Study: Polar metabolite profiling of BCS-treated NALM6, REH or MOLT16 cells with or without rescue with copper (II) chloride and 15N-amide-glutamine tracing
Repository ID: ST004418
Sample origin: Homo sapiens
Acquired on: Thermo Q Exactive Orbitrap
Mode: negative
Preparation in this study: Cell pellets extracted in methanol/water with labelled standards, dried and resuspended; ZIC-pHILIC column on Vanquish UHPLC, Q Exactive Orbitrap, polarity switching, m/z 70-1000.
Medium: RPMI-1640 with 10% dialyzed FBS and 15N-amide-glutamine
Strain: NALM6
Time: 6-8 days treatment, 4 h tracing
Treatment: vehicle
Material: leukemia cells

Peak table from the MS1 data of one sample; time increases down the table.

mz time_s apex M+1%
213.027 357 8.8e5 -
138.944 357 8.2e5 -
198.987 357 7.9e5 -
382.982 359 1.2e6 -
154.998 359 1.0e6 -
259.967 359 5.1e5 -
283.265 359 5.1e5 -
259.964 359 4.6e5 -
277.996 360 2.4e6 -
106.997 360 2.4e6 -
381.990 360 2.1e6 -
306.967 360 1.6e6 -
307.004 360 1.5e6 -
379.979 360 1.3e6 -
762.980 360 1.2e6 -
378.970 360 1.1e6 -
153.990 360 1.1e6 -
336.020 360 1.0e6 -
152.986 360 1.0e6 -
759.969 360 9.8e5 -
88.988 360 8.7e5 -
338.958 360 8.3e5 -
126.988 360 7.5e5 -
307.131 360 7.3e5 -
122.026 360 6.9e5 -
88.107 360 6.5e5 -
201.998 360 6.5e5 -
168.009 360 6.4e5 -
395.759 360 6.2e5 -
270.043 360 6.0e5 -
122.004 360 4.8e5 -
286.920 360 4.2e5 -
416.948 362 1.7e6 -
112.988 362 9.1e5 -
353.008 362 6.9e5 -
286.972 362 5.4e5 -
82.996 362 5.2e5 -
258.012 362 5.2e5 -
247.978 362 4.7e5 -
309.994 362 4.6e5 -
395.047 363 5.4e5 -
366.988 363 4.6e5 -
275.996 363 3.7e5 -
257.869 363 1.8e6 -
175.983 363 8.0e5 -
244.008 363 3.3e5 -
257.876 364 1.9e6 -
394.764 364 1.2e6 -
151.995 364 7.5e5 -
246.986 364 5.1e5 -
258.008 366 8.2e5 -
242.177 366 6.8e5 -
105.020 366 6.6e5 -
259.964 366 4.7e5 -
147.031 367 1.9e6 -
395.180 367 1.3e6 -
257.956 367 7.6e5 -
306.845 367 3.5e5 -
262.978 367 3.2e5 -
106.997 369 2.1e6 -
258.089 369 1.7e6 -
395.167 369 1.6e6 -
153.990 369 1.0e6 -
198.987 369 7.6e5 -
168.014 369 6.9e5 -
196.041 369 4.8e5 -
595.983 369 4.6e5 -
259.871 369 3.0e5 -
394.923 370 1.2e6 -
395.941 370 1.1e6 -
390.038 370 9.6e5 -
587.997 370 7.8e5 -
555.021 370 4.1e5 -
277.996 370 2.3e6 -
321.985 370 2.2e6 -
394.764 370 1.7e6 22
369.003 370 1.4e6 24
152.986 370 1.3e6 -
395.995 370 1.2e6 -
394.916 370 1.2e6 -
292.965 370 9.9e5 -
394.885 370 6.8e5 -
243.991 370 5.9e5 -
365.999 370 5.8e5 -
593.983 370 5.3e5 -
138.970 370 5.3e5 -
121.031 370 4.7e5 -
319.003 370 4.4e5 -
286.920 370 3.8e5 -
145.016 372 1.9e6 -
83.014 372 1.1e6 -
228.952 372 8.8e5 -
101.025 372 8.6e5 -
261.974 372 8.1e5 -
230.996 372 4.7e5 -
258.978 373 1.5e6 -
241.975 373 4.5e5 -
347.026 373 9.3e5 -
262.984 373 8.0e5 -
258.999 373 4.8e5 -
263.972 373 3.5e5 -
247.978 373 2.2e5 -
175.487 375 7.5e5 -
273.006 375 5.5e5 -
258.021 375 3.4e5 -
259.966 375 3.0e5 -
293.176 375 2.8e5 -
246.985 375 2.8e5 -
259.964 375 1.9e5 -
257.873 376 1.8e6 -
71.014 376 8.1e5 -
154.059 376 7.3e5 -
261.991 376 6.3e5 -
233.977 376 5.4e5 -
115.005 376 5.1e5 -
215.988 376 4.2e5 -
257.869 377 1.2e6 28
394.751 378 2.1e6 21
321.985 378 1.4e6 -
409.044 378 1.4e6 -
277.990 378 9.9e5 -
307.004 378 9.1e5 -
395.015 378 8.5e5 -
625.951 378 7.6e5 -
584.977 378 6.9e5 -
338.958 378 6.9e5 -
126.970 378 6.8e5 -
396.176 378 5.0e5 -
593.983 378 4.9e5 -
176.985 378 4.9e5 -
306.842 378 4.7e5 -
75.009 378 4.4e5 -
207.983 378 4.2e5 -
246.024 378 3.8e5 -
294.994 378 3.6e5 -
595.984 378 3.2e5 -
310.978 378 2.7e5 -
147.031 379 2.5e6 -
85.030 379 2.0e6 -
94.996 379 7.2e5 -
148.045 379 6.5e5 -
212.019 379 5.5e5 -
199.992 379 5.1e5 -
202.988 379 4.6e5 -
151.995 379 4.0e5 -
293.176 379 3.8e5 -
246.970 379 3.3e5 -
370.006 379 2.9e5 -
260.096 379 2.8e5 -
537.011 379 2.2e5 -
102.020 380 1.9e6 -
394.916 380 7.3e5 -
337.014 380 6.6e5 -
286.972 380 3.8e5 -
197.007 380 3.3e5 -
395.182 382 9.2e5 -
130.024 382 9.5e5 -
258.096 382 9.2e5 -
230.009 382 6.3e5 -
137.106 382 5.0e5 -
262.983 382 3.5e5 -
261.222 383 1.5e5 -
126.988 383 6.7e5 -
246.986 383 3.4e5 -
241.975 383 2.5e5 -
153.994 385 1.6e6 -
139.025 385 7.0e5 -
177.980 385 6.4e5 -
258.999 385 4.9e5 -
382.983 386 3.8e5 -
394.757 386 2.3e6 14
395.168 386 1.4e6 -
321.985 386 1.3e6 -
381.990 386 1.1e6 -
259.971 386 6.4e5 -
188.985 386 6.3e5 -
175.487 386 6.0e5 -
394.885 386 5.7e5 -
117.021 386 5.6e5 -
228.008 386 5.2e5 -
383.047 386 5.0e5 -
154.997 386 4.9e5 -
243.985 386 4.6e5 -
170.021 386 4.1e5 -
257.938 386 3.7e5 -
305.979 386 3.1e5 -
88.107 386 2.6e5 -
201.022 388 6.3e5 -
165.042 388 3.9e5 -
395.947 389 6.6e5 -
394.750 389 9.9e5 -
306.967 389 8.8e5 -
257.869 389 7.1e5 -
88.988 389 6.0e5 -
110.026 389 3.9e5 -
263.973 389 3.6e5 -
230.996 389 3.2e5 -
396.177 389 2.9e5 -
395.941 390 6.6e5 -
307.128 390 3.2e5 -
